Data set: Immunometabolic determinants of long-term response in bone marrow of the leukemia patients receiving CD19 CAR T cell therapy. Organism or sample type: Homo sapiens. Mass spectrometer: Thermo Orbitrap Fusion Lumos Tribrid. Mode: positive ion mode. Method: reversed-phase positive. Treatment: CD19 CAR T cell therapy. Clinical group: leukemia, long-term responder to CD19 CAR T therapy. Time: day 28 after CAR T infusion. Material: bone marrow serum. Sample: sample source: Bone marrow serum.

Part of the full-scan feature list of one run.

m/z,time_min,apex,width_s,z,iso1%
112.0188,11.61,4.3e6,3,-,-
579.4265,11.61,1.3e6,3,2,57
281.2476,11.61,1.0e6,4,-,-
586.5039,11.61,8.9e5,3,-,-
744.5215,11.61,7.6e5,4,-,-
587.4282,11.62,1.2e6,3,-,-
788.5504,11.62,9.6e5,3,-,-
299.2582,11.62,8.3e5,4,-,-
535.3994,11.62,6.7e5,3,-,-
746.0837,11.64,2.6e6,3,2,88
774.5400,11.64,1.3e6,4,-,-
745.5842,11.64,1.1e6,2,-,-
508.2794,11.64,8.2e5,4,-,-
190.9988,11.65,1.7e6,7,-,-
175.9547,11.65,1.3e6,4,-,-
579.4965,11.65,8.3e5,6,-,-
610.5040,11.65,7.7e5,15,-,-
190.0009,11.65,7.7e5,5,-,-
557.4569,11.65,7.5e5,9,-,-
174.9568,11.65,6.2e5,12,-,-
566.4298,11.65,4.4e6,3,-,-
249.1479,11.65,4.2e6,7,-,-
249.6472,11.65,3.7e6,6,-,-
739.6055,11.65,3.5e6,3,1,47
376.3421,11.65,3.4e6,3,-,-
575.4668,11.65,1.5e6,8,-,-
267.2682,11.65,1.4e6,3,-,-
503.4085,11.65,1.1e6,7,1,35
766.5369,11.65,9.0e5,34,-,-
391.3571,11.65,7.9e5,14,-,-
637.5009,11.65,7.0e5,4,-,-
408.2887,11.65,7.0e5,3,-,-
284.2948,11.66,3.5e6,3,-,-
178.2881,11.66,2.4e6,2,-,-
523.4355,11.66,1.9e6,4,1,42
250.1451,11.66,1.7e6,8,2,47
505.4248,11.66,1.1e6,4,-,-
543.4022,11.66,7.5e5,7,-,-
827.5985,11.66,6.3e5,8,-,-
591.4596,11.67,2.1e6,7,1,38
